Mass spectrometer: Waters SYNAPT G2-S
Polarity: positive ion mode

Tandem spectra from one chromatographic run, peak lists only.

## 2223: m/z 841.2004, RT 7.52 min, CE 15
# very strong (above 70% of base peak)
839.097 838.555 832.774 823.427 815.657 809.998 782.109
# strong (30-70%)
814.870 797.520 717.931

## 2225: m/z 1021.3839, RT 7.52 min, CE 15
# very strong (above 70% of base peak)
1021.386
# medium (10-30%)
1018.967 1018.811 1017.926 1015.811 1013.972 1012.355 1009.173 1003.206 1001.462

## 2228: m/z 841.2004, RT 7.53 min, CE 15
# very strong (above 70% of base peak)
839.548 832.124 824.493 717.927 717.424 211.167 129.102
# strong (30-70%)
839.379 831.779 120.080

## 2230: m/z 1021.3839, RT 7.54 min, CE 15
# very strong (above 70% of base peak)
1021.390
# medium (10-30%)
1018.646 1014.604 1014.312 1011.296 989.086 717.936
# weak (below 10%)
1019.582 1018.828 1008.927

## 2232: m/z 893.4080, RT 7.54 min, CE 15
# very strong (above 70% of base peak)
817.818 779.956 771.369
# strong (30-70%)
891.905 881.070 866.782 838.845 806.953 793.955 717.429

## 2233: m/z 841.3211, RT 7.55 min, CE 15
# very strong (above 70% of base peak)
838.143 824.495 717.424 129.101 84.080
# strong (30-70%)
833.198 825.150 774.470 574.866 120.082

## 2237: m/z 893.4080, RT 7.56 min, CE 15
# very strong (above 70% of base peak)
891.758 824.495
# strong (30-70%)
891.358 889.974 883.152 882.213 870.918 824.995 717.435 129.101

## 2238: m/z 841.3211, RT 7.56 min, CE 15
# very strong (above 70% of base peak)
831.026 824.496 816.368 808.495 717.927 129.103 120.080 86.096 84.081
# strong (30-70%)
839.761

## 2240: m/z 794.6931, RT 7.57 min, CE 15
# very strong (above 70% of base peak)
785.468 717.929 717.424 129.103
# strong (30-70%)
793.081 789.687 784.354 782.195 699.386 86.096

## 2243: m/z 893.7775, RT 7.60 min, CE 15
# very strong (above 70% of base peak)
893.771 891.774 890.052 717.931 717.427 129.102
# strong (30-70%)
889.360 862.223 824.491 774.475

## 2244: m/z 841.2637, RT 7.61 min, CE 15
# very strong (above 70% of base peak)
841.261 129.102
# strong (30-70%)
838.609 833.634 717.931 699.388 665.708 631.406 574.863 120.080

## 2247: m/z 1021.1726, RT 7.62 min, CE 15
# very strong (above 70% of base peak)
1021.173
# strong (30-70%)
1019.595 1019.144 1016.054 1010.043 1009.358 999.412 929.964 890.000 824.996

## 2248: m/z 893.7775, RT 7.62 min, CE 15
# very strong (above 70% of base peak)
893.789 717.433 129.103
# strong (30-70%)
891.959 891.783 890.527 886.854 824.494 717.925 699.390

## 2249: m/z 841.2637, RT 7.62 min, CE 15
# very strong (above 70% of base peak)
824.993 824.489 129.102 84.081
# strong (30-70%)
838.460 829.314 815.488 768.147 756.151 717.427

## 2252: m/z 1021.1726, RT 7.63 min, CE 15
# very strong (above 70% of base peak)
1021.175
# strong (30-70%)
1018.921 1016.632 1004.602 717.431
# medium (10-30%)
1015.942 973.660 891.004 824.497 773.971

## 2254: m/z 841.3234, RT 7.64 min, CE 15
# very strong (above 70% of base peak)
841.323 824.990 816.755 813.272 795.262 788.103 749.453 129.102
# strong (30-70%)
828.024 824.498

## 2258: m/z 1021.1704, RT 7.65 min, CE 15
# very strong (above 70% of base peak)
1021.175 980.368
# strong (30-70%)
1019.626 1016.562 1016.443 1007.315 1005.362 984.526 895.768 866.052

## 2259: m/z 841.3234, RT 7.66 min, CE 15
# very strong (above 70% of base peak)
824.490 818.186 791.741 717.430 129.102
# strong (30-70%)
839.349 830.440 824.990 808.525 756.151

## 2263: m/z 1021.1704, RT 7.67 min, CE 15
# very strong (above 70% of base peak)
1021.183 1018.960
# strong (30-70%)
1019.501 1019.416 1019.038 990.502 980.690 930.727 763.188 717.423

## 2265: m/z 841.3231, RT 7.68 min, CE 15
# very strong (above 70% of base peak)
821.523 814.465 812.146 799.830 791.804 778.487 708.640 129.102
# strong (30-70%)
775.540 717.934

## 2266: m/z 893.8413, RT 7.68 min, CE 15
# very strong (above 70% of base peak)
891.902 891.827 879.964 717.427 574.864
# strong (30-70%)
888.607 882.965 881.525 699.055 351.233

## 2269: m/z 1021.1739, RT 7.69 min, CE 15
# very strong (above 70% of base peak)
1021.173 1013.474 948.156
# strong (30-70%)
1019.110 1008.791 1002.962 952.616 918.387 914.976 129.103

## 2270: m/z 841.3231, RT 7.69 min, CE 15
# very strong (above 70% of base peak)
841.318 129.101
# strong (30-70%)
838.197 833.562 832.552 829.965 824.993 824.495 812.113 717.429

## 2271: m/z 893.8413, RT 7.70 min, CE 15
# very strong (above 70% of base peak)
893.835 883.452 129.102
# strong (30-70%)
891.912 890.211 887.098 882.397 838.416 717.927 631.402

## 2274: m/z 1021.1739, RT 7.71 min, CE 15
# very strong (above 70% of base peak)
1021.168
# strong (30-70%)
993.223 968.521
# medium (10-30%)
1019.517 1019.101 1008.623 1006.910 1005.577 1001.699 998.545

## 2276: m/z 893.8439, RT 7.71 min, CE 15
# very strong (above 70% of base peak)
893.838 834.532 766.666
# strong (30-70%)
880.777 867.553 841.618 832.015 793.641 792.441 788.344

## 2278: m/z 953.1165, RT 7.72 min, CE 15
# very strong (above 70% of base peak)
950.306 934.927
# strong (30-70%)
948.482 942.134 926.512 922.860 920.395 893.371 890.517 129.102

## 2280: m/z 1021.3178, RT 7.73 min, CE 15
# very strong (above 70% of base peak)
1021.331 1021.312 1018.135 1014.144 1007.925 1007.891 824.489
# strong (30-70%)
1013.286 1013.013 783.294

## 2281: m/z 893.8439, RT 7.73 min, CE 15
# very strong (above 70% of base peak)
890.935 717.425 129.101
# strong (30-70%)
893.838 891.902 891.438 890.527 828.425 824.492 778.108

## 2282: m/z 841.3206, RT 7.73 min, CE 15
# very strong (above 70% of base peak)
838.118 834.686 834.101 765.068 717.424 129.103 86.096
# strong (30-70%)
771.431 699.380 120.081

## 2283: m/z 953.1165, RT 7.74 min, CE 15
# very strong (above 70% of base peak)
951.406 947.004 932.928
# strong (30-70%)
953.130 950.536 942.031 921.268 915.034 873.233 129.103

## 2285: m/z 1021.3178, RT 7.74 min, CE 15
# very strong (above 70% of base peak)
1021.319
# strong (30-70%)
1013.615 1000.810 963.395
# medium (10-30%)
1019.163 1019.109 1018.546 1017.819 1008.936 976.370

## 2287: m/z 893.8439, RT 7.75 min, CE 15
# very strong (above 70% of base peak)
892.282 890.675 884.827 870.603 854.273 832.873 779.654 765.365
# strong (30-70%)
866.790 129.102

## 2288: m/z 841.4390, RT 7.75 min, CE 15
# very strong (above 70% of base peak)
841.433 839.265 838.080 827.554 815.303 800.939 717.931 129.101
# strong (30-70%)
829.490 136.077

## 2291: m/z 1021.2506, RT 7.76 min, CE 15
# very strong (above 70% of base peak)
1021.246
# strong (30-70%)
1018.396
# medium (10-30%)
1019.657 1019.316 1018.439 1014.293 967.399 930.679 927.590 840.425

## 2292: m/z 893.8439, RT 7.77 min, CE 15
# very strong (above 70% of base peak)
877.182 832.533
# strong (30-70%)
891.478 889.882 888.363 863.229 821.874 699.390 129.102 120.081

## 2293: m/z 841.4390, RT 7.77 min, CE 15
# very strong (above 70% of base peak)
838.964 827.119 129.101 120.081 86.096
# strong (30-70%)
833.820 830.424 830.251 717.929 542.362

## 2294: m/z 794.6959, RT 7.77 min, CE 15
# very strong (above 70% of base peak)
792.749 728.517 129.102 84.081
# strong (30-70%)
791.010 758.805 745.643 742.232 693.362 664.937

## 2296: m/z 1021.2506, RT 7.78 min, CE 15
# very strong (above 70% of base peak)
1021.246 1018.793 908.809
# strong (30-70%)
1012.383 1006.102 1002.440 987.809 976.559 917.234
# medium (10-30%)
1016.999

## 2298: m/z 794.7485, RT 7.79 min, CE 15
# very strong (above 70% of base peak)
791.433 791.119 783.663 777.342 777.055 775.430 747.661
# strong (30-70%)
765.311 763.208 738.470

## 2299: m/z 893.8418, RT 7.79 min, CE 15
# very strong (above 70% of base peak)
893.845 891.758 874.463 804.031 129.103
# strong (30-70%)
891.910 879.311 877.156 829.614 824.494

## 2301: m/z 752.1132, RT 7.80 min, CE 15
# very strong (above 70% of base peak)
749.700 738.474 671.630 660.773 136.074 129.102 120.081 86.096
# strong (30-70%)
746.920 713.142

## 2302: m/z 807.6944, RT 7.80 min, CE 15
# very strong (above 70% of base peak)
795.159 777.953 756.845 711.004 120.080
# strong (30-70%)
803.070 801.734 795.403 787.744 714.194

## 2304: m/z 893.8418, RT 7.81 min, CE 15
# very strong (above 70% of base peak)
891.530 890.297 876.717 839.295 805.667
# strong (30-70%)
883.459 882.879 882.177 869.367 129.102

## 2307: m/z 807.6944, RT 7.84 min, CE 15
# very strong (above 70% of base peak)
796.546 752.215
# strong (30-70%)
802.229 800.765 791.949 778.296 652.020 136.074 129.103 120.080

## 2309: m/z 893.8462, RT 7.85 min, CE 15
# very strong (above 70% of base peak)
806.942
# strong (30-70%)
891.179 886.368 885.347 884.778 876.264 875.329 846.269 841.202 129.102

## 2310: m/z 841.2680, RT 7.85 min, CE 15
# very strong (above 70% of base peak)
837.550 836.318 831.631 828.270 760.573 129.102 86.096 84.080
# strong (30-70%)
841.263 718.432

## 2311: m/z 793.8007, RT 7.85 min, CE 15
# very strong (above 70% of base peak)
784.912 738.594 691.917 129.103 84.080
# strong (30-70%)
789.521 774.188 738.398 120.080 86.096

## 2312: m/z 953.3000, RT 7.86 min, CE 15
# very strong (above 70% of base peak)
953.287 949.718 946.713
# strong (30-70%)
953.308 942.434 940.884 938.894 933.858 928.704 885.230

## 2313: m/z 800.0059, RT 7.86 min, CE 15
# very strong (above 70% of base peak)
794.193 788.430 779.675 699.500 672.956 562.605 136.076 129.102 120.080 84.080

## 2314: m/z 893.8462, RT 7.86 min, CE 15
# very strong (above 70% of base peak)
892.237 891.907 890.398 880.176 830.271
# strong (30-70%)
890.499 864.862 851.691 795.959 84.081

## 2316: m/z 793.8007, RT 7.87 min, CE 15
# very strong (above 70% of base peak)
788.108 764.138 129.102 120.080 84.080 70.065
# strong (30-70%)
787.367 741.864 730.678 574.861

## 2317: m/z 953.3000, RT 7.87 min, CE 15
# very strong (above 70% of base peak)
950.461 939.307
# strong (30-70%)
953.295 949.883 948.151 946.873 942.094 881.089 845.607 843.398

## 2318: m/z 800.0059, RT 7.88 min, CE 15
# very strong (above 70% of base peak)
792.688 787.723 777.495 752.548 749.185 738.184 736.726 136.077 129.103 120.080

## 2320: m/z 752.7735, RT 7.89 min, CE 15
# very strong (above 70% of base peak)
747.746 740.453 129.102
# strong (30-70%)
729.033 717.926 698.813 696.452 660.778 649.356 79.113

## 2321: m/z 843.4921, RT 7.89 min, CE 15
# very strong (above 70% of base peak)
840.556 809.699 770.881 129.103
# strong (30-70%)
840.492 795.508 772.940 136.075 86.097 84.080

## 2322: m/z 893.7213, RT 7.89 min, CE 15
# very strong (above 70% of base peak)
892.155 891.902 891.432 891.369 880.496 872.188 861.539 816.042 699.062
# strong (30-70%)
886.029

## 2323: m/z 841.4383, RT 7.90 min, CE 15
# very strong (above 70% of base peak)
836.336 827.033 826.843 765.729 129.101
# strong (30-70%)
839.776 825.847 821.634 814.486 767.759

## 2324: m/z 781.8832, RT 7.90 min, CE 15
# very strong (above 70% of base peak)
766.375 756.010 691.040 136.075
# strong (30-70%)
772.866 670.204 651.346 631.154 129.102 110.071

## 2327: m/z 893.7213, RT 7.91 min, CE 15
# very strong (above 70% of base peak)
892.024 882.754 864.091 846.197
# strong (30-70%)
886.240 883.217 875.795 874.641 804.375 120.081
